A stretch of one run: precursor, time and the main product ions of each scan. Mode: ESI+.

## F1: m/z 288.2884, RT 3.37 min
mass/charge  int
288.288  100
286.277  4
286.228  7
273.179  5
268.217  12
226.159  6
209.117  6
198.149  5
173.126  6
171.115  6
169.102  6
145.096  4
117.067  6
107.091  6
106.085  8
100.075  9

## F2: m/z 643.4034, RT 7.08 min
mass/charge  int
624.327  6
360.189  6
359.189  23
343.176  4
342.178  18
341.179  100
326.201  6
229.074  4
183.032  5
130.084  7

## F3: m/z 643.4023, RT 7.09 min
mass/charge  int
363.179  6
360.191  4
359.190  25
359.138  6
349.338  4
347.178  3
344.161  3
343.181  5
342.181  29
341.178  100
325.202  7
323.157  7
303.149  3
283.084  4
205.052  6

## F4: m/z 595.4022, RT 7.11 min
mass/charge  int
536.228  2
358.216  3
353.198  4
338.181  2
337.193  6
336.192  19
335.189  100
335.110  2
321.178  4
319.205  5
318.179  15
317.178  65
302.201  3
301.199  6
228.068  2
211.025  2

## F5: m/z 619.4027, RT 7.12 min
mass/charge  int
617.390  6
475.991  7
383.190  5
373.951  5
359.188  25
347.203  7
343.178  7
342.181  33
341.177  100
339.175  6
336.190  5
335.184  8
325.197  9
317.176  11
303.197  7
274.935  6
163.145  6
153.046  6

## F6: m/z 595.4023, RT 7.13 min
mass/charge  int
353.200  3
337.192  4
336.192  20
335.189  100
318.180  15
317.178  62
302.199  3
301.200  7

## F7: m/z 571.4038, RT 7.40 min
mass/charge  int
337.202  5
336.191  25
335.187  100
335.145  9
318.181  14
317.217  7
317.177  51
301.206  5
279.098  7

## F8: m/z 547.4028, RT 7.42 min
mass/charge  int
547.400  16
545.292  11
331.211  11
330.202  17
329.199  86
313.186  11
312.195  16
311.188  100
297.170  7
294.182  14
293.179  36
292.813  9
288.150  8
227.185  9

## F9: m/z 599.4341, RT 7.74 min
mass/charge  int
597.325  8
596.318  5
433.313  7
356.219  7
355.217  9
339.207  8
338.206  18
337.387  11
337.202  100
320.199  6
319.191  46
292.258  9

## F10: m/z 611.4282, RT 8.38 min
mass/charge  int
611.424  33
609.305  5
608.293  7
595.549  7
347.202  9
334.209  7
333.209  8
328.230  18
327.226  100
317.212  6
315.197  6
283.262  5
265.253  10
247.244  6
135.110  6
121.109  7
115.076  7

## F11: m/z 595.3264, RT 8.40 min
mass/charge  int
595.327  100
593.375  5
568.296  7
567.297  8
552.711  3
523.297  5
522.301  12
507.268  5
493.255  8
479.240  7
476.259  5
461.225  3
437.273  3
435.252  5
422.236  8
422.185  3
421.238  15
421.191  3

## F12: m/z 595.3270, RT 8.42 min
mass/charge  int
595.327  100
569.297  2
568.296  4
567.298  8
566.290  3
523.303  5
522.298  16
507.274  4
495.266  2
494.265  4
493.258  2
480.244  4
479.241  6
476.257  2
465.225  4
435.257  2
422.242  3
421.238  13

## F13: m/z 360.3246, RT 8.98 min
mass/charge  int
360.323  100
122.094  9
106.075  11
105.069  33

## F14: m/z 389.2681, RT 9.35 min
mass/charge  int
389.267  100
387.187  4
319.193  5
261.150  4
206.054  3
205.048  7
193.047  6
192.041  4
167.030  4
150.024  7
149.022  16

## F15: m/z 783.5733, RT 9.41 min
mass/charge  int
431.268  3
414.267  14
413.265  52
395.301  4
394.300  30
393.297  100
391.285  2
302.144  2
301.140  8

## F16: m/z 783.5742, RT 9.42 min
mass/charge  int
414.267  13
413.264  49
395.303  2
394.299  25
393.297  100
301.140  6

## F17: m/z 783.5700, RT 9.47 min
mass/charge  int
431.267  5
415.269  18
414.270  21
413.265  100
413.183  5
395.308  5
394.298  28
393.293  49
392.284  28
391.281  75
301.141  15
279.161  11
189.012  6

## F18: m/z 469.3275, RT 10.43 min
mass/charge  int
469.326  100
467.836  5

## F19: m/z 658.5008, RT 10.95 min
mass/charge  int
658.499  28
656.483  23
601.445  17
550.337  9
549.343  12
489.316  10
467.335  22
355.210  17
243.084  18
226.077  12
225.076  100
207.066  21
198.085  9
197.081  11
189.056  16
179.071  26
161.059  10
133.063  18

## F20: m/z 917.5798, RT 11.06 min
mass/charge  int
917.580  100
885.558  20
641.283  12
640.283  20
639.279  41
608.259  21
607.254  57
606.245  29
580.265  46
579.258  73
566.251  13
565.246  30
553.275  16
552.270  36
522.257  15
521.251  22
504.248  10
503.242  24

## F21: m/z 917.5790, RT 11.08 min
mass/charge  int
917.579  94
886.557  17
885.550  16
640.285  22
639.281  81
608.258  25
607.255  56
606.245  27
581.269  20
580.262  62
579.258  100
566.245  36
565.243  76
552.271  31
521.254  27
504.249  13
503.244  27
480.253  14

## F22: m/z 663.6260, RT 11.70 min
mass/charge  int
663.625  62
608.547  9
607.548  31
552.465  14
551.469  23
497.403  9
496.398  38
495.394  100
440.325  33
439.317  69
384.246  8
383.240  21
327.161  11
325.185  8
287.262  10
285.280  9
281.198  10
253.196  8

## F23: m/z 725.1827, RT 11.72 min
mass/charge  int
725.181  3
722.690  9
721.688  2
703.630  4
687.622  8
687.517  2
686.615  38
685.614  100
685.540  6
665.627  5
664.631  8
663.621  10
607.553  6
552.470  6
551.466  10
510.443  3
495.399  5

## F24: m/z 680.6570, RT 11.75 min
mass/charge  int
665.635  9
664.629  38
663.626  86
608.553  6
607.550  13
553.479  2
552.478  14
551.471  29
497.402  7
496.398  28
495.394  100
441.324  3
440.320  10
439.317  43
383.240  9
307.185  2

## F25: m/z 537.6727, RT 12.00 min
mass/charge  int
537.671  67
519.652  6
310.385  10
310.358  6
300.373  6
283.355  29
282.351  100
255.316  7
254.312  14
108.069  6
101.088  6

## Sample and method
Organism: Alcyonacea (coral)
Instrument: maXis 4G
Preparation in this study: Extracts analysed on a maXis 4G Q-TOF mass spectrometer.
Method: maXis 4G, LC-MS/MS
Material: coral extract
Study: SIO coral
